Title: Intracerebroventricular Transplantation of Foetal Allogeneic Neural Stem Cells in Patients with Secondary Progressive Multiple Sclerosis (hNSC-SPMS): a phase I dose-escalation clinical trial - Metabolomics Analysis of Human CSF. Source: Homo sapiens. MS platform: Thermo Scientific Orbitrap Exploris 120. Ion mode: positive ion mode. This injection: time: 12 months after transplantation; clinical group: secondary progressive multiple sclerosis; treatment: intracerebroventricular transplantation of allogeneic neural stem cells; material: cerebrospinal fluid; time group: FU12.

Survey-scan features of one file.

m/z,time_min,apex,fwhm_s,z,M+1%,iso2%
372.1005,0.96,4.3e5,68,-,-,-
241.2162,0.96,6.6e4,14,-,-,-
297.0825,0.97,4.0e5,65,-,-,-
362.2256,0.97,7.2e4,29,-,-,-
172.9770,0.97,9.0e5,9,1,6,-
223.0637,0.97,7.5e5,68,-,-,-
373.0981,0.97,3.4e5,66,1,19,-
465.1271,0.97,2.0e5,58,-,-,-
131.9037,0.97,5.5e4,55,-,-,-
90.5071,0.98,3.3e5,2,-,-,-
446.1196,0.98,1.9e5,79,-,-,-
101.0117,0.98,5.2e4,6,-,-,-
667.1770,0.98,1.2e5,68,-,-,-
119.0295,0.98,9.4e4,6,-,-,-
71.0290,0.98,6.0e4,9,-,-,-
313.2738,0.99,7.5e5,67,-,-,-
120.0809,0.99,3.0e5,3,-,-,-
173.0808,1.00,6.2e4,19,-,-,-
98.0161,1.01,5.8e4,3,-,-,-
120.5257,1.02,5.2e4,4,-,-,-
359.3157,1.02,3.6e5,66,-,-,-
300.2614,1.02,6.9e4,57,-,-,-
355.2844,1.02,5.3e4,64,-,-,-
261.1309,1.02,5.1e4,16,-,-,-
341.3051,1.03,1.4e5,68,-,-,-
299.0618,1.03,1.0e5,57,-,-,-
299.0793,1.03,5.9e4,34,-,-,-
448.2907,1.03,3.5e5,47,-,-,-
239.0113,1.04,5.8e4,5,-,-,-
101.0599,1.04,5.6e4,3,-,-,-
197.9848,1.04,4.1e5,5,1,7,-
203.9716,1.04,5.1e4,7,-,-,-
119.0293,1.05,6.0e4,2,-,-,-
391.0912,1.05,1.1e5,56,-,-,-
449.2942,1.05,9.5e4,19,-,-,-
244.9981,1.05,8.8e4,6,-,-,-
221.9821,1.05,5.1e4,3,-,-,-
151.0965,1.06,2.2e5,6,-,-,-
200.0004,1.06,1.5e5,51,-,-,-
269.1384,1.06,1.1e5,68,-,-,-
282.2792,1.06,7.4e4,66,-,-,-
175.0478,1.06,5.1e4,5,-,-,-
196.1543,1.07,6.1e4,7,-,-,-
218.1387,1.07,1.3e5,5,-,-,-
173.0784,1.07,6.5e5,6,1,8,-
87.0441,1.07,8.9e4,22,-,-,-
98.0162,1.08,6.5e4,4,-,-,-
153.0659,1.08,2.5e5,7,-,-,-
136.0619,1.08,1.0e5,68,-,-,-
88.0758,1.08,7.9e4,25,-,-,-
90.5071,1.09,3.4e5,7,-,-,-
128.9044,1.09,5.7e4,52,-,-,-
83.0375,1.09,7.1e4,47,-,-,-
224.0632,1.10,1.3e5,67,-,-,-
129.0660,1.10,9.8e4,10,-,-,-
111.5193,1.10,9.6e4,9,-,-,-
225.0604,1.10,9.5e4,44,-,-,-
463.1308,1.10,8.2e5,67,-,-,-
296.0379,1.10,5.3e4,10,-,-,-
298.2458,1.11,6.2e4,22,-,-,-
101.0104,1.11,5.2e4,39,-,-,-
159.9638,1.12,5.1e4,8,-,-,-
217.9567,1.12,1.1e5,6,-,-,-
232.9801,1.13,3.9e5,7,-,-,-
90.5071,1.13,3.8e5,6,-,-,-
204.0267,1.13,1.1e5,7,-,-,-
112.0181,1.13,4.9e5,32,-,-,-
464.1304,1.14,2.7e5,60,-,-,-
119.0295,1.14,9.4e4,6,-,-,-
194.0424,1.14,6.0e4,6,-,-,-
116.0528,1.15,2.0e5,8,-,-,-
98.0161,1.15,7.2e4,4,-,-,-
630.1923,1.15,5.6e4,60,-,-,-
100.1123,1.16,6.6e4,13,-,-,-
235.2057,1.16,7.7e4,60,-,-,-
251.2006,1.16,6.7e4,45,-,-,-
99.5141,1.16,6.3e4,2,-,-,-
556.1730,1.17,6.5e4,62,-,-,-
113.0295,1.17,6.4e4,3,-,-,-
112.5198,1.17,5.4e4,4,-,-,-
68.9935,1.17,5.1e5,33,-,-,-
119.0295,1.18,1.1e5,3,-,-,-
100.0395,1.18,5.9e4,26,-,-,-
81.5206,1.19,2.6e5,47,-,-,-
224.0670,1.19,5.5e4,58,-,-,-
107.0199,1.20,1.6e5,41,-,-,-
160.9725,1.20,6.0e4,5,-,-,-
101.0599,1.20,7.4e4,27,-,-,-
146.9803,1.21,3.5e5,21,-,-,-
629.1956,1.21,7.8e4,62,-,-,-
119.0294,1.21,8.0e4,1,-,-,-
147.0553,1.22,8.7e4,5,-,-,-
90.5071,1.23,2.9e5,1,-,-,-
243.1955,1.23,5.9e4,24,-,-,-
99.5313,1.23,1.1e5,40,-,-,-
86.5057,1.24,5.1e4,6,-,-,-
508.1887,1.24,6.5e4,12,-,-,-
98.0161,1.25,7.7e4,7,-,-,-
702.2141,1.25,6.0e4,61,-,-,-
71.0290,1.25,5.9e4,21,-,-,-
70.0125,1.26,1.4e5,33,-,-,-
234.9471,1.26,1.6e5,34,-,-,-
120.0237,1.26,6.8e4,42,-,-,-
259.8943,1.26,5.1e4,36,-,-,-
121.0649,1.27,4.5e5,60,-,-,-
429.0887,1.27,6.0e4,32,-,-,-
537.1498,1.28,7.8e4,66,-,-,-
594.1583,1.28,9.2e4,68,-,-,-
119.0293,1.28,7.3e4,2,-,-,-
90.5071,1.29,3.4e5,3,-,-,-
117.0548,1.29,1.1e5,57,-,-,-
143.0396,1.29,9.9e4,43,-,-,-
87.5057,1.29,5.2e4,4,-,-,-
100.0114,1.30,2.1e5,66,-,-,-
171.1014,1.30,5.6e4,4,-,-,-
130.9665,1.30,2.0e5,42,-,-,-
98.0161,1.30,6.7e4,4,-,-,-
140.9618,1.31,6.8e4,52,-,-,-
184.9855,1.31,3.0e5,38,-,-,-
327.2531,1.32,6.7e4,29,-,-,-
88.0043,1.32,5.3e4,12,-,-,-
101.5090,1.32,1.4e5,51,-,-,-
90.5071,1.34,3.7e5,4,-,-,-
367.1500,1.34,6.3e4,7,-,-,-
98.0161,1.34,6.2e4,2,-,-,-
89.0109,1.34,5.0e4,52,-,-,-
119.0294,1.34,7.3e4,2,-,-,-
119.0857,1.35,5.2e5,63,-,-,-
341.2687,1.35,1.0e5,57,-,-,-
466.1276,1.35,5.4e4,56,-,-,-
241.8839,1.35,5.3e4,36,-,-,-
185.0808,1.36,6.9e4,16,-,-,-
334.8719,1.36,5.3e4,28,-,-,-
77.0011,1.36,7.4e4,5,-,-,-
145.0496,1.37,7.8e5,46,-,-,-
303.2530,1.37,9.5e4,62,-,-,-
171.9930,1.38,2.5e5,43,-,-,-
99.0443,1.38,1.2e5,59,-,-,-
521.1355,1.38,7.2e4,46,-,-,-
173.0808,1.38,6.5e4,22,-,-,-
91.0277,1.38,7.0e4,24,-,-,-
119.0294,1.39,7.6e4,2,-,-,-
158.0029,1.40,4.2e5,51,-,-,-
113.0295,1.40,6.2e4,1,-,-,-
182.9618,1.40,5.1e4,51,-,-,-
186.9810,1.41,1.2e5,55,-,-,-
143.9590,1.41,6.4e4,24,-,-,-
100.5101,1.41,8.7e5,39,-,-,-
255.2319,1.41,3.4e5,82,-,-,-
90.5070,1.41,3.1e5,2,-,-,-
125.9864,1.41,9.1e4,42,-,-,-
130.0080,1.41,8.5e4,35,-,-,-
200.9722,1.42,2.2e5,54,-,-,-
456.1683,1.42,8.6e4,49,-,-,-
91.0060,1.42,5.7e4,4,-,-,-
201.9909,1.42,1.0e5,61,-,-,-
119.5175,1.42,6.5e4,7,-,-,-
142.9591,1.43,9.6e4,46,-,-,-
119.0294,1.43,9.2e4,2,-,-,-
90.5071,1.43,3.5e5,1,-,-,-
79.0179,1.43,2.1e5,45,-,-,-
90.5260,1.43,8.3e5,59,-,-,-
103.0392,1.43,2.2e5,53,-,-,-
161.9696,1.43,6.4e4,56,-,-,-
239.2370,1.44,1.4e5,56,-,-,-
284.2665,1.44,8.2e4,57,-,-,-
157.9738,1.44,9.7e4,47,-,-,-
305.8995,1.44,7.8e4,24,-,-,-
282.9104,1.44,6.1e4,39,-,-,-
107.5175,1.45,6.4e4,24,-,-,-
120.0809,1.45,4.5e5,14,-,-,-
183.9856,1.45,1.1e5,41,-,-,-
267.2683,1.45,5.9e4,36,-,-,-
167.0554,1.46,1.8e5,57,-,-,-
114.9717,1.46,1.0e5,50,-,-,-
84.0809,1.47,9.8e4,17,-,-,-
121.0843,1.47,5.3e4,9,-,-,-
355.0699,1.47,1.4e5,67,-,-,-
142.9619,1.47,1.2e5,59,-,-,-
119.0294,1.47,9.4e4,2,-,-,-
304.8915,1.47,6.9e4,29,-,-,-
148.9770,1.48,2.0e5,42,-,-,-
101.0963,1.48,1.6e5,47,-,-,-
153.1274,1.48,5.9e4,64,-,-,-
85.0285,1.48,5.2e4,40,-,-,-
108.5177,1.48,1.0e5,55,-,-,-
98.0161,1.49,6.5e4,2,-,-,-
148.0185,1.49,6.0e4,38,-,-,-
257.2475,1.50,6.9e4,36,-,-,-
145.0353,1.50,5.0e4,38,-,-,-
90.5070,1.50,3.4e5,1,-,-,-
149.0449,1.50,1.1e5,55,-,-,-
193.9300,1.50,9.0e4,33,-,-,-
154.9669,1.50,8.3e4,52,-,-,-
151.9497,1.51,1.8e5,58,-,-,-
129.0547,1.51,7.7e4,54,-,-,-
119.0295,1.51,1.0e5,4,-,-,-
86.0064,1.51,9.2e4,3,-,-,-
176.0134,1.51,8.8e4,46,-,-,-
234.9566,1.52,6.2e4,31,-,-,-
90.5071,1.52,3.7e5,2,-,-,-
283.2632,1.53,3.3e5,61,-,-,-
87.0806,1.53,2.3e5,47,-,-,-
98.0162,1.53,9.3e4,6,-,-,-
129.9790,1.53,6.2e4,46,-,-,-
146.0529,1.54,6.3e4,54,-,-,-
188.0004,1.54,1.1e5,50,-,-,-
298.0816,1.54,7.8e4,55,-,-,-
90.5078,1.55,3.1e5,2,-,-,-
169.9603,1.55,6.9e4,51,-,-,-
331.9154,1.55,5.4e4,31,-,-,-
234.1319,1.55,5.2e4,27,-,-,-
127.0391,1.56,3.7e5,68,-,-,-
389.1119,1.56,1.6e5,65,-,-,-
595.1376,1.56,8.5e4,59,-,-,-
113.0295,1.56,6.2e4,17,-,-,-
269.2475,1.56,5.9e4,9,-,-,-
83.5359,1.57,8.3e4,4,-,-,-
101.0118,1.57,6.4e4,21,-,-,-
90.5078,1.57,2.3e5,1,-,-,-
149.9528,1.57,3.1e5,51,-,-,-
119.0294,1.57,8.8e4,3,-,-,-
178.9749,1.58,6.2e4,58,-,-,-
113.5281,1.58,6.0e4,40,-,-,-
96.9610,1.58,5.1e4,50,-,-,-
199.9879,1.58,1.8e5,46,-,-,-
101.0792,1.58,1.1e5,16,-,-,-
159.9648,1.58,6.7e4,31,-,-,-
204.9668,1.58,5.8e4,31,-,-,-
109.5155,1.59,5.6e4,5,-,-,-
122.0578,1.59,1.3e5,14,-,-,-
156.9660,1.60,9.1e4,40,-,-,-
68.9935,1.60,4.9e5,12,-,-,-
167.9634,1.60,1.1e5,46,-,-,-
441.1887,1.61,9.6e4,31,-,-,-
143.9590,1.61,6.5e4,19,-,-,-
237.2213,1.61,1.2e5,68,-,-,-
276.8967,1.61,8.0e4,35,-,-,-
119.0293,1.61,6.5e4,2,-,-,-
185.9833,1.61,5.5e4,43,-,-,-
256.2352,1.62,7.9e4,18,-,-,-
135.0805,1.62,6.5e4,58,-,-,-
265.2526,1.62,8.2e4,55,-,-,-
343.2116,1.63,3.4e5,83,-,-,-
281.2475,1.63,1.7e5,64,-,-,-
99.5143,1.63,7.4e4,4,-,-,-
119.0294,1.63,9.2e4,2,-,-,-
176.9719,1.64,2.8e5,45,-,-,-
145.0496,1.65,7.5e5,21,-,-,-
155.1067,1.65,7.9e4,59,-,-,-
283.1904,1.66,7.0e4,65,-,-,-
173.0807,1.68,6.1e4,6,-,-,-
87.5057,1.68,5.2e4,3,-,-,-
186.9562,1.69,4.8e5,44,-,-,-
215.0162,1.70,1.3e5,6,-,-,-
173.0797,1.70,7.4e4,5,-,-,-
119.0293,1.70,7.5e4,2,-,-,-
271.2268,1.71,6.1e5,84,-,-,-
555.1764,1.71,8.2e4,63,-,-,-
194.1176,1.71,1.3e5,2,-,-,-
78.9990,1.71,6.2e4,27,-,-,-
124.0394,1.72,1.4e5,45,-,-,-
171.1014,1.72,5.0e4,4,-,-,-
240.1806,1.73,3.8e5,2,1,11,-
153.9485,1.73,1.2e5,54,-,-,-
267.1955,1.73,9.1e4,68,-,-,-
247.1665,1.74,1.4e5,1,-,-,-
252.0728,1.74,1.1e5,1,-,-,-
156.0421,1.74,7.7e4,16,-,-,-
220.1180,1.74,7.0e4,1,-,-,-
233.0996,1.74,6.0e4,2,-,-,-
225.1849,1.74,5.2e4,38,-,-,-
68.9935,1.75,4.3e5,1,-,-,-
119.5280,1.75,1.1e5,9,-,-,-
166.0862,1.75,1.1e5,3,-,-,-
232.1543,1.75,3.5e5,2,-,-,-
280.9968,1.75,1.0e5,1,-,-,-
159.0258,1.76,3.6e5,1,-,-,-
173.1285,1.76,3.4e5,1,-,-,-
277.1258,1.76,2.8e5,2,-,-,-
179.5391,1.76,8.9e4,1,-,-,-
221.0346,1.76,7.0e4,2,-,-,-
168.0311,1.76,6.9e4,1,-,-,-
144.1020,1.76,5.8e4,4,-,-,-
170.1175,1.76,5.6e4,12,-,-,-
247.1152,1.76,1.2e5,1,-,-,-
174.1125,1.76,8.1e4,2,-,-,-
166.0844,1.76,7.8e4,4,-,-,-
217.0343,1.76,6.5e4,6,-,-,-
184.4854,1.76,5.9e4,6,-,-,-
103.9555,1.77,5.8e5,5,-,-,-
157.0835,1.77,3.6e5,2,-,-,-
247.1289,1.77,2.4e5,1,-,-,-
258.2177,1.77,1.3e5,1,-,-,-
136.1121,1.77,1.3e5,2,-,-,-
669.1752,1.77,5.5e4,12,-,-,-
151.0754,1.77,5.4e4,55,-,-,-
147.0377,1.77,3.0e5,1,-,-,-
141.9950,1.77,5.3e4,23,-,-,-
269.2111,1.78,3.2e5,85,-,-,-
299.2581,1.78,3.0e5,84,-,-,-
187.1441,1.78,2.3e5,1,-,-,-
275.1102,1.78,2.1e5,1,-,-,-
253.2162,1.78,2.1e5,79,1,22,-
321.1521,1.78,1.3e5,1,-,-,-
176.0740,1.78,1.1e5,1,-,-,-
316.1966,1.78,9.8e4,1,-,-,-
174.1277,1.78,9.7e4,38,-,-,-
112.5196,1.78,8.6e4,4,-,-,-
146.1176,1.78,8.6e4,1,-,-,-
224.1282,1.78,8.1e4,3,-,-,-
259.1540,1.78,7.2e4,21,-,-,-
173.0808,1.78,6.8e4,5,-,-,-
199.1805,1.78,6.1e4,17,-,-,-
100.1123,1.78,5.3e4,21,-,-,-
152.1070,1.78,2.6e5,1,-,-,-
159.0917,1.78,2.5e5,1,-,-,-
187.0940,1.78,2.2e5,1,-,-,-
201.0733,1.78,1.4e5,1,-,-,-
112.9670,1.78,8.4e4,49,-,-,-
147.0308,1.78,7.4e4,3,-,-,-
189.9797,1.78,7.3e4,3,-,-,-
150.0142,1.78,6.3e4,5,-,-,-
109.1014,1.78,5.4e4,11,-,-,-
194.9750,1.79,1.3e5,27,-,-,-
485.1128,1.79,9.7e4,10,-,-,-
167.9986,1.79,8.4e4,53,-,-,-
101.0599,1.79,8.2e4,13,-,-,-
83.0605,1.79,7.6e4,4,-,-,-
340.2848,1.79,7.0e4,5,-,-,-
178.9907,1.79,6.4e4,16,-,-,-
183.1016,1.79,6.3e4,2,-,-,-
190.9793,1.79,3.5e5,29,-,-,-
244.1544,1.79,2.4e5,1,-,-,-
115.9642,1.79,2.3e5,17,-,-,-
195.1128,1.79,2.1e5,1,-,-,-
192.9762,1.79,1.7e5,52,-,-,-
114.9672,1.79,1.4e5,8,-,-,-
200.9957,1.79,1.1e5,7,-,-,-
117.9597,1.79,1.1e5,8,-,-,-
115.0755,1.79,9.7e4,5,-,-,-
181.9882,1.79,8.7e4,3,-,-,-
139.9880,1.79,8.6e4,4,-,-,-
157.0859,1.79,7.5e4,10,-,-,-
141.0911,1.79,6.9e4,10,-,-,-
165.0910,1.79,5.3e4,4,-,-,-
181.0838,1.79,5.0e4,2,-,-,-
158.0964,1.80,4.1e5,1,-,-,-
193.0948,1.80,3.9e5,1,-,-,-
319.1364,1.80,1.8e5,1,-,-,-
197.1285,1.80,1.1e5,1,-,-,-
171.1128,1.80,1.0e5,1,-,-,-
171.1016,1.80,6.7e4,3,-,-,-
211.0941,1.80,6.5e4,2,-,-,-
154.0862,1.80,5.6e4,3,-,-,-
372.2593,1.80,4.5e5,1,-,-,-
183.0992,1.80,3.8e5,1,-,-,-
318.8866,1.80,9.0e4,4,-,-,-
155.0703,1.80,8.6e4,14,-,-,-
152.0706,1.80,8.4e4,5,-,-,-
117.5302,1.80,7.5e4,8,-,-,-
365.1936,1.80,6.8e4,18,-,-,-
201.1097,1.80,1.4e5,1,-,-,-
150.1277,1.80,1.3e5,2,-,-,-
272.2301,1.80,1.3e5,81,-,-,-
143.1067,1.80,1.2e5,1,-,-,-
328.9155,1.80,7.6e4,5,-,-,-
393.2097,1.81,6.8e5,1,-,-,-
215.0889,1.81,2.5e5,1,-,-,-
225.1097,1.81,2.5e5,2,-,-,-
199.0940,1.81,2.4e5,1,-,-,-
255.1565,1.81,9.4e4,1,-,-,-
432.2804,1.81,8.3e5,1,-,-,-
955.3356,1.81,4.0e5,2,-,-,-
891.2454,1.81,2.3e5,1,-,-,-
175.0964,1.81,1.6e5,1,-,-,-
160.0968,1.81,8.2e4,2,-,-,-
955.4082,1.82,4.1e5,2,-,-,-
253.1646,1.82,6.8e5,1,-,-,-
319.1727,1.83,7.7e5,1,-,-,-
265.1183,1.83,6.7e5,1,-,-,-
259.1152,1.83,4.0e5,4,-,-,-
243.1202,1.83,7.4e5,1,-,-,-
737.5092,1.83,6.2e5,1,3,69,-
757.2031,1.83,5.7e5,1,-,-,-
737.7319,1.83,5.6e5,1,-,-,-
757.1532,1.83,5.4e5,1,-,-,-
829.9481,1.83,5.0e5,1,-,-,-
794.2208,1.83,4.9e5,1,-,-,-
721.1936,1.83,4.6e5,2,-,-,-
721.2405,1.83,4.5e5,1,-,-,-
688.4578,1.83,4.5e5,1,-,-,-
934.0818,1.83,4.4e5,1,-,-,-
722.2014,1.83,4.0e5,1,-,-,-
882.4091,1.83,4.0e5,1,-,-,-
882.5223,1.83,4.0e5,2,-,-,-
688.6860,1.83,4.0e5,1,-,-,-
797.1607,1.83,3.7e5,1,-,-,-
658.6570,1.83,3.4e5,2,-,-,-
797.1081,1.83,2.9e5,1,-,-,-
